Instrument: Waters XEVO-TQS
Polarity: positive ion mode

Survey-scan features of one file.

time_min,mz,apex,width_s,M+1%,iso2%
5.04,733.800,4.2e7,166,-,-
5.06,686.755,2.9e7,6,-,-
5.08,714.918,2.9e7,10,-,-
5.10,714.854,3.0e7,15,-,-
5.21,757.355,3.5e7,51,-,-
5.25,714.982,2.9e7,13,-,-
5.31,459.775,3.1e7,46,-,-
5.35,760.491,3.0e7,26,-,-
5.35,714.790,2.9e7,13,-,-
5.37,714.854,3.0e7,9,-,-
5.37,326.433,3.0e7,50,-,-
5.37,535.821,2.7e7,8,-,-
5.41,686.883,2.8e7,7,-,-
5.44,609.369,3.4e7,51,-,-
5.46,734.056,3.7e7,146,-,-
5.46,239.882,2.9e7,31,-,-
5.48,733.544,4.8e7,168,-,-
5.48,834.290,3.0e7,25,-,-
5.50,535.885,3.0e7,85,-,-
5.50,694.500,2.9e7,8,-,-
5.52,834.226,3.3e7,119,-,-
5.52,709.221,3.1e7,14,-,-
5.58,714.918,3.1e7,30,-,-
5.58,714.982,3.0e7,8,-,-
5.60,734.120,3.8e7,146,-,-
5.60,240.202,3.7e7,175,-,-
5.60,734.184,3.1e7,17,-,-
5.60,240.458,2.9e7,35,-,-
5.60,536.077,2.8e7,16,-,-
5.63,686.691,2.8e7,25,-,-
5.65,831.410,3.2e7,136,-,-
5.67,686.819,2.9e7,11,-,-
5.69,834.354,2.8e7,14,-,-
5.73,536.077,2.9e7,9,-,-
5.75,240.394,3.3e7,51,-,-
5.75,760.491,3.0e7,19,-,-
5.79,327.330,2.8e7,18,-,-
5.81,714.982,2.8e7,14,-,-
5.84,686.627,3.0e7,10,-,-
5.84,714.854,3.0e7,14,-,-
5.86,834.290,2.9e7,22,-,-
5.88,535.949,2.9e7,14,-,-
5.90,459.775,3.3e7,33,-,-
5.94,686.755,2.8e7,16,-,-
5.96,515.850,3.3e7,88,-,-
5.98,609.369,3.4e7,30,-,-
5.98,240.010,3.2e7,77,-,-
5.98,326.433,2.9e7,14,-,-
6.01,240.458,2.9e7,14,-,-
6.01,714.918,2.7e7,14,-,-
6.03,686.563,3.0e7,101,-,-
6.05,535.757,2.7e7,11,-,-
6.11,714.726,2.8e7,14,-,-
6.11,714.662,2.8e7,9,-,-
6.13,694.500,3.1e7,27,-,-
6.17,730.152,4.9e7,169,-,-
6.19,834.162,3.4e7,112,-,-
6.19,240.394,3.0e7,31,-,-
6.22,834.290,3.1e7,9,-,-
6.22,536.013,3.0e7,38,-,-
6.30,535.949,2.8e7,33,-,-
6.38,733.672,4.4e7,168,-,-
6.38,694.500,2.9e7,14,-,-
6.41,239.946,3.3e7,35,-,-
6.43,687.011,2.9e7,7,-,-
6.43,686.627,2.9e7,23,-,-
6.49,240.458,3.2e7,26,-,-
6.53,239.882,3.0e7,23,-,-
6.55,612.377,3.2e7,40,-,-
6.57,535.757,2.7e7,9,-,-
6.64,535.821,2.8e7,10,-,-
6.64,536.141,2.8e7,9,-,-
6.66,733.416,6.2e7,202,-,-
6.66,760.427,3.4e7,176,-,-
6.66,487.685,3.3e7,149,-,-
6.68,733.736,4.6e7,165,-,-
6.68,733.992,3.9e7,163,-,-
6.68,515.850,3.0e7,18,-,-
6.68,734.184,3.0e7,7,-,-
6.70,513.737,3.8e7,144,-,-
6.72,757.355,3.3e7,46,-,-
6.78,240.010,3.4e7,6,-,-
6.78,760.555,2.9e7,15,-,-
6.80,362.666,3.5e7,136,-,-
6.83,125.732,1.3e8,48,-,-
6.83,125.924,1.3e8,50,-,-
6.83,125.988,1.3e8,50,-,-
6.83,126.052,1.3e8,49,-,-
6.83,126.180,1.3e8,48,-,-
6.83,125.860,1.3e8,49,-,-
6.85,125.668,1.3e8,48,-,-
6.85,125.796,1.3e8,48,-,-
6.85,126.116,1.3e8,48,-,-
6.85,125.604,1.3e8,45,-,-
6.85,125.540,1.3e8,41,-,-
6.87,126.244,1.3e8,43,-,-
6.89,98.009,4.8e7,24,-,-
6.91,126.308,1.3e8,37,-,-
6.91,256.014,9.3e7,23,-,-
6.91,214.594,9.3e7,22,-,-
6.91,255.758,9.2e7,23,-,-
6.91,256.078,8.5e7,22,-,-
6.91,255.502,7.1e7,23,-,-
6.91,256.270,5.0e7,15,-,-
6.91,166.834,4.7e7,15,-,-
6.91,167.026,4.4e7,25,-,-
6.91,97.753,4.4e7,23,-,-
6.91,98.202,4.3e7,18,-,-
6.91,166.898,4.3e7,23,-,-
6.91,97.689,4.1e7,19,-,-
6.91,166.642,3.5e7,15,-,-
6.93,214.978,1.1e8,19,-,-
6.93,214.722,1.1e8,19,-,-
6.93,214.786,1.1e8,19,-,-
6.93,214.914,1.0e8,21,-,-
6.93,215.042,1.0e8,21,-,-
6.93,214.850,1.0e8,21,-,-
6.93,214.658,9.6e7,21,-,-
6.93,215.170,7.9e7,19,-,-
6.93,256.206,6.4e7,22,-,-
6.93,97.945,4.7e7,24,-,-
6.93,98.138,4.4e7,23,-,-
6.93,344.742,4.4e7,6,-,-
6.93,97.625,4.3e7,9,-,-
6.93,167.090,4.3e7,24,-,-
6.93,344.870,3.9e7,7,-,-
6.93,167.218,3.9e7,14,-,-
6.95,215.106,9.0e7,22,-,-
6.95,256.142,8.3e7,22,-,-
6.95,255.630,8.1e7,22,-,-
6.95,214.530,8.1e7,22,-,-
6.95,214.466,7.3e7,21,-,-
6.95,214.402,6.4e7,21,-,-
6.95,215.234,5.9e7,16,-,-
6.95,97.817,4.6e7,18,-,-
6.95,344.614,4.4e7,8,-,-
6.97,125.476,1.3e8,38,-,-
6.97,255.694,9.0e7,22,-,-
6.97,255.566,7.7e7,23,-,-
6.97,255.374,5.1e7,13,-,-
6.97,97.881,4.8e7,21,-,-
6.97,167.154,4.2e7,19,-,-
6.99,255.886,9.3e7,24,-,-
6.99,255.950,9.2e7,23,-,-
6.99,255.822,9.0e7,23,-,-
6.99,255.438,5.9e7,22,-,-
6.99,98.074,4.7e7,25,-,-
6.99,166.706,4.4e7,19,-,-
7.00,126.372,7.6e7,30,-,-
7.00,125.412,6.5e7,30,-,-
7.04,166.962,4.5e7,31,-,-
7.04,166.770,4.2e7,22,-,-
7.33,240.458,2.9e7,6,-,-
7.37,686.563,3.3e7,7,-,-
7.42,612.377,3.0e7,31,-,-
7.46,239.946,2.8e7,7,-,-
7.48,609.369,3.1e7,16,-,-
7.61,536.077,3.0e7,8,-,-
7.65,686.691,2.8e7,8,-,-
7.67,733.992,3.2e7,15,-,-
7.69,326.433,3.2e7,38,-,-
7.73,686.563,3.0e7,45,-,-
7.73,239.946,3.0e7,7,-,-
7.79,757.355,3.4e7,34,-,-
7.84,487.685,3.3e7,46,-,-
7.90,609.369,3.2e7,19,-,-
7.90,686.947,2.8e7,10,-,-
7.90,612.441,2.7e7,9,-,-
8.01,834.290,3.0e7,22,-,-
8.01,536.013,3.0e7,21,-,-
8.07,515.850,3.1e7,128,-,-
8.09,172.852,3.4e7,11,-,-
8.09,709.221,3.0e7,24,-,-
8.11,172.916,3.7e7,15,-,-
8.11,172.980,3.6e7,15,-,-
8.11,173.364,3.0e7,7,-,-
8.11,694.500,2.9e7,13,-,-
8.13,609.369,3.2e7,46,-,-
8.13,327.330,2.9e7,18,-,-
8.15,326.433,3.1e7,15,-,-
8.17,173.236,3.7e7,14,-,-
8.17,173.044,3.7e7,17,-,-
8.17,173.172,3.6e7,11,-,-
8.19,173.108,4.2e7,21,-,-
8.19,173.300,3.3e7,15,-,-
8.19,172.788,3.1e7,9,-,-
8.26,240.394,3.4e7,118,-,-
8.28,239.946,2.9e7,21,-,-
8.30,686.627,2.7e7,30,-,-
8.32,535.885,2.8e7,10,-,-
8.38,240.458,3.0e7,25,-,-
8.38,536.077,2.9e7,15,-,-
8.41,535.949,2.7e7,16,-,-
8.49,834.290,3.0e7,11,-,-
8.57,536.013,2.8e7,10,-,-
8.60,612.377,3.5e7,30,-,-
8.62,327.330,3.0e7,6,-,-
8.62,760.555,2.9e7,18,-,-
8.62,535.757,2.7e7,10,-,-
8.64,459.775,2.9e7,24,-,-
